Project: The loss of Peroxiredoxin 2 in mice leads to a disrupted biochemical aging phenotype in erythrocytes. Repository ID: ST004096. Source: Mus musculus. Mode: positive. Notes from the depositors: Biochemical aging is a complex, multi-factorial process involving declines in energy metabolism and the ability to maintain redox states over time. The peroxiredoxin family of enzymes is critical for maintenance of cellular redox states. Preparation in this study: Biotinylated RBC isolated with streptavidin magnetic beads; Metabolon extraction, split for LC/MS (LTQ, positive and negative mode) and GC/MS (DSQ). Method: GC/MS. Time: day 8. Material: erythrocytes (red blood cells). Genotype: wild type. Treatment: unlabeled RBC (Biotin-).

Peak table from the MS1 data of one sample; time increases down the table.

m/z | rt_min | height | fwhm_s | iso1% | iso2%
208.1 | 9.47 | 1.3e5 | 6 | - | -
55.1 | 9.47 | 8.9e4 | 1 | - | -
209.1 | 9.48 | 1.1e5 | 2 | - | -
133.1 | 9.48 | 1.0e5 | 2 | - | -
203.2 | 9.48 | 7.5e4 | 2 | - | -
51.2 | 9.48 | 6.1e4 | 2 | - | -
209.1 | 9.50 | 6.4e4 | 2 | - | -
86.1 | 9.50 | 8.3e4 | 2 | - | -
146.8 | 9.51 | 2.0e5 | 2 | - | -
206.7 | 9.52 | 1.3e5 | 3 | - | -
96.1 | 9.56 | 7.2e4 | 3 | - | -
189.2 | 9.57 | 1.0e5 | 2 | - | -
133.0 | 9.57 | 2.4e5 | 2 | 17 | 16
344.2 | 9.57 | 1.9e5 | 1 | - | -
59.2 | 9.57 | 1.8e5 | 1 | - | -
218.2 | 9.57 | 1.7e5 | 1 | 25 | 12
113.1 | 9.57 | 1.7e5 | 1 | - | -
200.2 | 9.57 | 1.6e5 | 2 | - | -
201.3 | 9.57 | 1.4e5 | 1 | - | -
319.3 | 9.57 | 1.3e5 | 1 | - | -
100.0 | 9.57 | 1.2e5 | 2 | - | -
130.1 | 9.57 | 1.1e5 | 1 | - | -
214.3 | 9.57 | 1.1e5 | 1 | - | -
139.3 | 9.57 | 1.1e5 | 1 | - | -
114.1 | 9.57 | 9.9e4 | 1 | - | -
304.2 | 9.57 | 9.8e4 | 1 | - | -
260.2 | 9.57 | 7.2e4 | 1 | 31 | -
206.2 | 9.57 | 7.1e4 | 2 | - | -
318.3 | 9.57 | 2.7e5 | 1 | - | -
146.1 | 9.57 | 2.6e5 | 2 | - | -
139.0 | 9.57 | 2.5e5 | 1 | 11 | -
211.2 | 9.57 | 2.4e5 | 2 | - | -
131.1 | 9.57 | 2.3e5 | 1 | - | -
301.2 | 9.57 | 2.2e5 | 1 | 21 | 15
129.1 | 9.57 | 1.4e5 | 1 | - | -
329.3 | 9.57 | 1.4e5 | 1 | - | -
112.1 | 9.57 | 1.3e5 | 1 | - | -
224.9 | 9.57 | 1.2e5 | 1 | - | -
132.1 | 9.57 | 1.1e5 | 1 | - | -
190.3 | 9.57 | 9.7e4 | 1 | - | -
145.3 | 9.57 | 9.0e4 | 2 | - | -
316.2 | 9.57 | 8.9e4 | 1 | - | -
281.1 | 9.57 | 8.8e4 | 1 | - | -
344.8 | 9.57 | 8.1e4 | 1 | - | -
191.2 | 9.57 | 7.5e4 | 1 | - | -
144.2 | 9.57 | 7.0e4 | 1 | - | -
226.3 | 9.58 | 1.8e5 | 2 | - | -
133.2 | 9.58 | 9.4e4 | 2 | - | -
172.2 | 9.58 | 8.7e4 | 1 | - | -
150.2 | 9.58 | 6.4e4 | 1 | - | -
207.8 | 9.61 | 1.1e5 | 2 | - | -
209.3 | 9.61 | 7.0e4 | 2 | - | -
146.7 | 9.62 | 1.3e5 | 1 | - | -
280.9 | 9.63 | 7.0e4 | 2 | - | -
130.2 | 9.64 | 7.6e4 | 2 | - | -
101.0 | 9.64 | 6.7e4 | 1 | - | -
103.0 | 9.64 | 1.4e5 | 1 | - | -
218.3 | 9.64 | 1.4e5 | 1 | - | -
191.1 | 9.64 | 1.3e5 | 2 | - | -
71.9 | 9.64 | 1.2e5 | 2 | - | -
128.4 | 9.64 | 1.2e5 | 1 | - | -
117.0 | 9.64 | 8.6e4 | 1 | - | -
149.1 | 9.64 | 7.9e4 | 1 | - | -
131.1 | 9.64 | 7.2e4 | 2 | - | -
243.2 | 9.64 | 6.2e4 | 1 | - | -
74.1 | 9.64 | 1.6e5 | 1 | - | -
133.1 | 9.64 | 1.1e5 | 2 | - | -
59.1 | 9.64 | 7.7e4 | 2 | - | -
146.2 | 9.64 | 6.6e4 | 2 | - | -
281.2 | 9.69 | 1.0e5 | 7 | - | -
209.1 | 9.70 | 1.1e5 | 1 | - | -
227.0 | 9.72 | 2.2e5 | 1 | - | -
144.2 | 9.72 | 1.2e5 | 1 | - | -
269.7 | 9.72 | 2.6e5 | 2 | - | -
95.2 | 9.72 | 2.5e5 | 2 | - | -
143.1 | 9.72 | 1.9e5 | 1 | - | -
187.3 | 9.72 | 1.7e5 | 1 | - | -
70.1 | 9.72 | 1.5e5 | 2 | - | -
83.9 | 9.72 | 1.3e5 | 2 | - | -
99.2 | 9.72 | 1.2e5 | 2 | - | -
171.5 | 9.72 | 1.0e5 | 1 | - | -
111.0 | 9.72 | 9.9e4 | 1 | - | -
85.1 | 9.72 | 9.5e4 | 1 | - | -
213.2 | 9.72 | 6.9e4 | 1 | 19 | -
109.0 | 9.72 | 6.6e4 | 2 | - | -
88.1 | 9.72 | 6.2e4 | 1 | - | -
59.1 | 9.73 | 2.7e5 | 1 | - | -
61.1 | 9.73 | 2.4e5 | 1 | - | -
97.1 | 9.73 | 2.3e5 | 1 | - | -
83.1 | 9.73 | 2.3e5 | 1 | - | -
68.3 | 9.73 | 2.1e5 | 1 | - | -
56.1 | 9.73 | 2.0e5 | 1 | - | -
269.3 | 9.73 | 1.9e5 | 2 | - | -
81.1 | 9.73 | 1.8e5 | 1 | - | -
84.2 | 9.73 | 1.8e5 | 2 | - | -
71.0 | 9.73 | 1.7e5 | 2 | - | -
98.1 | 9.73 | 1.6e5 | 2 | - | -
115.2 | 9.73 | 1.6e5 | 1 | - | -
58.1 | 9.73 | 1.5e5 | 1 | - | -
268.8 | 9.73 | 1.4e5 | 2 | - | -
54.2 | 9.73 | 1.4e5 | 1 | - | -
185.3 | 9.73 | 1.3e5 | 1 | - | -
127.4 | 9.73 | 1.2e5 | 1 | - | -
94.9 | 9.73 | 1.2e5 | 2 | - | -
105.1 | 9.73 | 1.2e5 | 1 | 14 | -
267.8 | 9.73 | 1.2e5 | 1 | - | -
228.2 | 9.73 | 9.1e4 | 1 | - | -
199.2 | 9.73 | 9.0e4 | 2 | - | -
53.1 | 9.73 | 8.9e4 | 1 | - | -
202.2 | 9.73 | 7.8e4 | 2 | - | -
79.1 | 9.73 | 7.7e4 | 1 | - | -
127.9 | 9.73 | 7.5e4 | 2 | - | -
80.0 | 9.73 | 7.2e4 | 2 | - | -
98.9 | 9.73 | 7.0e4 | 3 | - | -
242.3 | 9.73 | 6.7e4 | 2 | - | -
128.3 | 9.73 | 2.9e5 | 3 | - | -
71.3 | 9.73 | 2.5e5 | 2 | - | -
104.6 | 9.73 | 1.0e5 | 2 | - | -
171.1 | 9.73 | 9.3e4 | 2 | - | -
60.1 | 9.73 | 9.1e4 | 2 | - | -
93.2 | 9.73 | 7.7e4 | 3 | - | -
89.3 | 9.73 | 7.2e4 | 2 | - | -
82.2 | 9.73 | 7.0e4 | 2 | - | -
243.1 | 9.73 | 6.3e4 | 2 | - | -
211.0 | 9.75 | 1.7e5 | 1 | - | -
298.3 | 9.75 | 1.3e5 | 2 | - | -
191.1 | 9.75 | 7.8e4 | 3 | - | -
96.1 | 9.75 | 7.1e4 | 2 | - | -
205.2 | 9.75 | 6.6e4 | 2 | - | -
358.2 | 9.75 | 1.7e5 | 1 | - | -
315.2 | 9.75 | 1.4e5 | 1 | 32 | 21
101.0 | 9.75 | 1.1e5 | 1 | - | -
103.1 | 9.75 | 1.0e5 | 1 | - | -
206.2 | 9.75 | 9.1e4 | 1 | - | -
218.2 | 9.75 | 7.4e4 | 1 | - | -
359.0 | 9.75 | 7.4e4 | 1 | - | -
221.2 | 9.76 | 7.6e4 | 2 | - | -
65.9 | 9.77 | 8.0e4 | 2 | - | -
281.2 | 9.77 | 7.3e4 | 3 | - | -
191.2 | 9.80 | 1.3e5 | 2 | 22 | -
146.2 | 9.81 | 7.3e4 | 3 | - | -
281.0 | 9.82 | 9.2e4 | 3 | - | -
346.0 | 9.83 | 6.9e4 | 2 | - | -
193.2 | 9.83 | 6.3e4 | 1 | - | -
254.1 | 9.84 | 2.9e5 | 1 | - | -
149.2 | 9.84 | 1.4e5 | 2 | - | -
91.0 | 9.84 | 9.9e4 | 1 | - | -
209.2 | 9.84 | 9.7e4 | 3 | - | -
155.9 | 9.84 | 6.5e4 | 1 | - | -
255.1 | 9.84 | 1.3e5 | 1 | 21 | -
252.3 | 9.84 | 1.1e5 | 2 | - | -
269.1 | 9.84 | 1.1e5 | 2 | - | -
267.2 | 9.84 | 6.2e4 | 1 | - | -
66.1 | 9.84 | 6.2e4 | 2 | - | -
154.1 | 9.84 | 1.7e5 | 1 | - | -
330.7 | 9.84 | 1.1e5 | 1 | - | -
346.3 | 9.84 | 7.4e4 | 2 | - | -
148.1 | 9.85 | 1.6e5 | 2 | - | -
203.1 | 9.85 | 1.4e5 | 1 | - | -
131.1 | 9.85 | 1.4e5 | 1 | - | -
72.0 | 9.85 | 1.1e5 | 2 | - | -
139.2 | 9.85 | 9.4e4 | 1 | - | -
146.3 | 9.85 | 9.2e4 | 2 | - | -
56.1 | 9.85 | 9.2e4 | 1 | - | -
227.2 | 9.85 | 8.7e4 | 1 | - | -
188.2 | 9.85 | 8.1e4 | 1 | - | -
145.4 | 9.85 | 7.9e4 | 2 | - | -
71.1 | 9.85 | 7.8e4 | 1 | - | -
209.0 | 9.85 | 7.7e4 | 1 | - | -
100.1 | 9.85 | 7.3e4 | 1 | - | -
86.2 | 9.85 | 7.1e4 | 1 | - | -
243.9 | 9.85 | 6.9e4 | 1 | - | -
127.1 | 9.85 | 6.5e4 | 1 | - | -
230.2 | 9.85 | 6.2e4 | 1 | - | -
133.0 | 9.85 | 1.6e5 | 1 | 15 | 28
128.1 | 9.85 | 1.5e5 | 2 | - | -
59.1 | 9.85 | 1.1e5 | 1 | - | -
114.2 | 9.85 | 8.3e4 | 1 | - | -
117.0 | 9.85 | 8.0e4 | 2 | - | -
130.1 | 9.85 | 7.8e4 | 1 | - | -
129.1 | 9.85 | 7.5e4 | 2 | - | -
130.6 | 9.85 | 7.0e4 | 2 | - | -
116.1 | 9.85 | 6.9e4 | 1 | - | -
126.2 | 9.85 | 6.5e4 | 2 | - | -
153.3 | 9.85 | 6.4e4 | 2 | - | -
145.1 | 9.85 | 6.2e4 | 2 | - | -
96.1 | 9.86 | 6.5e4 | 1 | - | -
146.8 | 9.86 | 2.1e5 | 3 | - | -
146.0 | 9.88 | 6.5e4 | 2 | - | -
69.1 | 9.89 | 6.7e4 | 2 | - | -
188.0 | 9.90 | 6.8e4 | 2 | - | -
172.1 | 9.90 | 6.5e4 | 1 | - | -
299.2 | 9.91 | 1.4e5 | 1 | 31 | 24
77.2 | 9.93 | 6.5e4 | 2 | - | -
149.3 | 9.94 | 6.6e4 | 1 | - | -
193.1 | 9.95 | 6.2e4 | 1 | - | -
281.2 | 9.95 | 1.3e5 | 5 | - | -
206.6 | 9.96 | 1.6e5 | 3 | - | -
206.4 | 9.97 | 6.1e4 | 3 | - | -
59.1 | 9.98 | 7.4e4 | 1 | - | -
69.1 | 9.99 | 7.5e4 | 2 | - | -
221.2 | 9.99 | 6.8e4 | 2 | - | -
72.3 | 9.99 | 1.1e5 | 2 | - | -
237.3 | 9.99 | 6.4e4 | 1 | - | -
66.3 | 9.99 | 6.2e4 | 2 | - | -
96.0 | 10.03 | 6.1e4 | 2 | - | -
299.2 | 10.03 | 2.7e5 | 2 | - | -
215.4 | 10.03 | 2.4e5 | 2 | - | -
223.1 | 10.03 | 1.6e5 | 1 | - | -
357.2 | 10.03 | 1.0e5 | 1 | - | -
144.2 | 10.03 | 9.7e4 | 2 | - | -
193.2 | 10.03 | 9.4e4 | 1 | - | -
62.9 | 10.03 | 9.2e4 | 1 | - | -
164.0 | 10.03 | 8.0e4 | 1 | - | -
315.3 | 10.03 | 7.9e4 | 1 | - | -
159.2 | 10.03 | 7.1e4 | 1 | - | -
60.1 | 10.03 | 6.2e4 | 1 | - | -
176.1 | 10.03 | 6.1e4 | 2 | - | -
58.1 | 10.04 | 2.9e5 | 1 | - | -
211.1 | 10.04 | 2.9e5 | 2 | - | -
299.1 | 10.04 | 2.6e5 | 2 | - | -
223.8 | 10.04 | 2.4e5 | 2 | - | -
102.1 | 10.04 | 2.1e5 | 1 | - | -
71.0 | 10.04 | 2.0e5 | 2 | - | -
91.1 | 10.04 | 1.9e5 | 1 | - | -
203.2 | 10.04 | 1.9e5 | 2 | - | -
160.1 | 10.04 | 1.8e5 | 2 | 16 | -
127.0 | 10.04 | 1.8e5 | 1 | - | -
89.1 | 10.04 | 1.8e5 | 2 | - | -
210.1 | 10.04 | 1.8e5 | 1 | - | -
77.1 | 10.04 | 1.7e5 | 1 | - | -
191.2 | 10.04 | 1.6e5 | 1 | - | -
99.0 | 10.04 | 1.6e5 | 1 | - | -
117.1 | 10.04 | 1.5e5 | 1 | - | -
126.3 | 10.04 | 1.5e5 | 2 | - | -
115.1 | 10.04 | 1.5e5 | 1 | - | -
328.2 | 10.04 | 1.4e5 | 1 | - | -
116.2 | 10.04 | 1.3e5 | 1 | - | -
238.0 | 10.04 | 1.3e5 | 1 | - | -
57.0 | 10.04 | 1.2e5 | 1 | - | -
174.0 | 10.04 | 1.1e5 | 1 | - | -
145.0 | 10.04 | 1.0e5 | 2 | - | -
196.1 | 10.04 | 1.0e5 | 1 | - | -
90.1 | 10.04 | 1.0e5 | 2 | - | -
88.4 | 10.04 | 9.6e4 | 1 | - | -
175.2 | 10.04 | 9.6e4 | 1 | - | -
119.1 | 10.04 | 9.3e4 | 1 | - | -
133.9 | 10.04 | 9.0e4 | 2 | - | -
222.1 | 10.04 | 9.0e4 | 2 | - | -
70.1 | 10.04 | 8.9e4 | 1 | - | -
212.2 | 10.04 | 8.6e4 | 2 | - | -
190.2 | 10.04 | 8.3e4 | 2 | - | -
329.1 | 10.04 | 8.1e4 | 1 | - | -
55.2 | 10.04 | 7.9e4 | 2 | - | -
213.1 | 10.04 | 7.7e4 | 2 | - | -
129.1 | 10.04 | 7.0e4 | 1 | - | -
65.0 | 10.04 | 6.3e4 | 1 | - | -
78.1 | 10.04 | 6.3e4 | 1 | - | -
118.2 | 10.04 | 6.2e4 | 2 | - | -
155.3 | 10.04 | 6.1e4 | 2 | - | -
86.0 | 10.04 | 1.5e5 | 2 | - | -
163.0 | 10.04 | 1.4e5 | 2 | - | -
202.9 | 10.04 | 1.3e5 | 2 | - | -
61.1 | 10.04 | 1.3e5 | 1 | - | -
63.2 | 10.04 | 1.1e5 | 1 | - | -
211.8 | 10.04 | 7.7e4 | 1 | - | -
238.5 | 10.04 | 7.6e4 | 1 | - | -
124.1 | 10.04 | 7.3e4 | 2 | - | -
128.3 | 10.04 | 7.3e4 | 2 | - | -
134.3 | 10.04 | 7.2e4 | 2 | - | -
56.1 | 10.04 | 7.1e4 | 2 | - | -
89.8 | 10.04 | 7.1e4 | 2 | - | -
194.1 | 10.04 | 6.7e4 | 2 | - | -
93.1 | 10.04 | 6.5e4 | 1 | - | -
330.2 | 10.04 | 6.2e4 | 1 | - | -
240.2 | 10.04 | 6.2e4 | 1 | - | -
209.2 | 10.05 | 1.4e5 | 2 | - | -
265.1 | 10.07 | 2.7e5 | 2 | - | -
280.2 | 10.08 | 1.9e5 | 1 | - | -
206.4 | 10.08 | 8.9e4 | 3 | - | -
266.3 | 10.08 | 8.8e4 | 1 | - | -
267.1 | 10.08 | 6.4e4 | 2 | - | -
72.6 | 10.09 | 1.7e5 | 2 | - | -
192.9 | 10.11 | 6.4e4 | 2 | - | -
241.1 | 10.12 | 1.9e5 | 1 | 20 | 10
229.1 | 10.12 | 1.8e5 | 1 | 18 | 13
149.1 | 10.12 | 9.3e4 | 1 | - | -
271.2 | 10.12 | 8.2e4 | 1 | - | -
259.2 | 10.12 | 9.8e4 | 2 | 16 | -
74.0 | 10.12 | 9.6e4 | 2 | - | -
272.4 | 10.12 | 8.7e4 | 1 | - | -
216.2 | 10.12 | 8.2e4 | 1 | - | -
131.0 | 10.12 | 6.6e4 | 3 | - | -
117.1 | 10.12 | 6.5e4 | 1 | - | -
204.2 | 10.13 | 1.3e5 | 1 | - | -
72.0 | 10.13 | 1.3e5 | 2 | - | -
175.1 | 10.13 | 1.3e5 | 1 | - | -
258.3 | 10.13 | 1.2e5 | 2 | - | -
148.2 | 10.13 | 1.1e5 | 2 | - | -
102.1 | 10.13 | 1.0e5 | 2 | - | -
217.2 | 10.13 | 1.0e5 | 1 | - | -
191.1 | 10.13 | 9.6e4 | 2 | - | -
172.2 | 10.13 | 9.4e4 | 1 | - | -
140.7 | 10.13 | 8.6e4 | 2 | - | -
59.1 | 10.13 | 8.3e4 | 2 | - | -
69.1 | 10.13 | 7.8e4 | 2 | - | -
127.7 | 10.13 | 7.7e4 | 2 | - | -
129.6 | 10.13 | 7.1e4 | 2 | - | -
200.0 | 10.13 | 6.8e4 | 2 | - | -
215.2 | 10.13 | 6.4e4 | 1 | - | -
200.2 | 10.13 | 2.0e5 | 1 | 21 | 19
141.2 | 10.13 | 1.3e5 | 1 | - | -
146.0 | 10.13 | 1.2e5 | 2 | - | -
214.3 | 10.13 | 1.1e5 | 1 | - | -
86.2 | 10.13 | 8.7e4 | 3 | - | -
100.1 | 10.13 | 7.6e4 | 1 | - | -
132.1 | 10.13 | 7.1e4 | 1 | - | -
71.1 | 10.13 | 6.8e4 | 2 | - | -
213.6 | 10.13 | 6.4e4 | 2 | - | -
206.4 | 10.13 | 1.3e5 | 2 | - | -
208.1 | 10.13 | 1.2e5 | 1 | - | -
208.9 | 10.16 | 6.7e4 | 3 | - | -
256.2 | 10.17 | 1.7e5 | 1 | 25 | -
140.2 | 10.17 | 6.2e4 | 1 | - | -
157.3 | 10.17 | 1.8e5 | 1 | - | -
142.2 | 10.17 | 1.1e5 | 1 | - | -
72.5 | 10.17 | 9.3e4 | 1 | - | -
70.0 | 10.17 | 6.9e4 | 1 | - | -
132.8 | 10.19 | 6.9e4 | 2 | - | -
73.9 | 10.20 | 6.2e4 | 2 | - | -
205.3 | 10.22 | 6.1e4 | 1 | - | -
96.2 | 10.24 | 9.9e4 | 1 | - | -
206.3 | 10.25 | 9.2e4 | 2 | - | -
86.1 | 10.25 | 9.1e4 | 1 | - | -
191.2 | 10.27 | 6.4e4 | 2 | - | -
281.1 | 10.30 | 1.0e5 | 4 | - | -
86.2 | 10.30 | 7.5e4 | 1 | - | -
146.1 | 10.30 | 6.5e4 | 1 | - | -
285.4 | 10.34 | 1.4e5 | 2 | 15 | -
217.1 | 10.34 | 8.0e4 | 1 | - | -
132.3 | 10.34 | 6.6e4 | 1 | - | -
117.3 | 10.34 | 1.3e5 | 1 | - | -
129.0 | 10.34 | 6.1e4 | 2 | - | -
217.0 | 10.40 | 9.4e4 | 2 | - | -
149.1 | 10.40 | 6.4e4 | 2 | 16 | -
72.5 | 10.40 | 9.5e4 | 3 | - | -
405.2 | 10.42 | 1.2e5 | 2 | - | -
327.1 | 10.42 | 1.9e5 | 1 | 29 | -
156.2 | 10.43 | 1.7e5 | 2 | - | -
191.1 | 10.43 | 6.7e4 | 3 | - | -
281.1 | 10.44 | 9.0e4 | 3 | - | -
96.1 | 10.45 | 1.1e5 | 1 | - | -
149.1 | 10.45 | 9.0e4 | 1 | - | -
264.2 | 10.46 | 1.9e5 | 1 | 30 | -
174.2 | 10.46 | 6.4e4 | 1 | - | -
191.2 | 10.47 | 6.1e4 | 3 | - | -
146.3 | 10.48 | 7.3e4 | 2 | - | -
188.3 | 10.52 | 2.1e5 | 1 | - | -
74.1 | 10.52 | 1.6e5 | 1 | - | -
518.3 | 10.52 | 1.5e5 | 1 | 29 | -
174.2 | 10.52 | 9.7e4 | 1 | - | -
429.3 | 10.52 | 9.7e4 | 1 | 46 | -
428.4 | 10.52 | 7.9e4 | 1 | - | -
193.1 | 10.52 | 6.3e4 | 3 | - | -
188.0 | 10.52 | 1.7e5 | 2 | - | -
217.3 | 10.52 | 8.6e4 | 1 | - | -
189.2 | 10.52 | 8.3e4 | 1 | - | -
72.2 | 10.53 | 1.5e5 | 2 | - | -
132.8 | 10.53 | 7.4e4 | 3 | - | -
267.1 | 10.53 | 7.4e4 | 2 | - | -
209.1 | 10.54 | 6.4e4 | 2 | - | -
96.1 | 10.56 | 8.8e4 | 1 | - | -
204.2 | 10.57 | 6.9e4 | 1 | - | -
131.1 | 10.59 | 6.2e4 | 3 | - | -
65.0 | 10.60 | 7.7e4 | 1 | - | -
133.2 | 10.61 | 2.3e5 | 1 | - | -
76.9 | 10.61 | 1.1e5 | 2 | - | -
105.1 | 10.61 | 2.8e5 | 1 | - | -
104.2 | 10.61 | 1.9e5 | 1 | - | -
55.1 | 10.61 | 1.6e5 | 1 | - | -
119.2 | 10.61 | 1.6e5 | 1 | - | -
78.0 | 10.61 | 1.4e5 | 1 | - | -
103.0 | 10.61 | 1.1e5 | 1 | - | -
65.2 | 10.61 | 9.0e4 | 2 | - | -
69.1 | 10.61 | 8.2e4 | 2 | - | -
134.1 | 10.61 | 7.2e4 | 2 | - | -
79.0 | 10.61 | 6.6e4 | 1 | - | -
56.1 | 10.61 | 6.4e4 | 1 | - | -
71.2 | 10.62 | 1.4e5 | 1 | - | -
72.2 | 10.62 | 8.2e4 | 2 | - | -
147.4 | 10.63 | 2.2e5 | 2 | - | -
72.7 | 10.63 | 1.9e5 | 2 | - | -
148.4 | 10.64 | 6.6e4 | 2 | - | -
208.9 | 10.65 | 6.7e4 | 2 | - | -
69.1 | 10.65 | 7.1e4 | 2 | - | -
146.5 | 10.66 | 6.3e4 | 2 | - | -
73.4 | 10.68 | 8.7e4 | 2 | - | -
191.1 | 10.70 | 8.2e4 | 2 | - | -
74.8 | 10.70 | 9.1e4 | 3 | - | -
191.5 | 10.72 | 7.1e4 | 1 | - | -
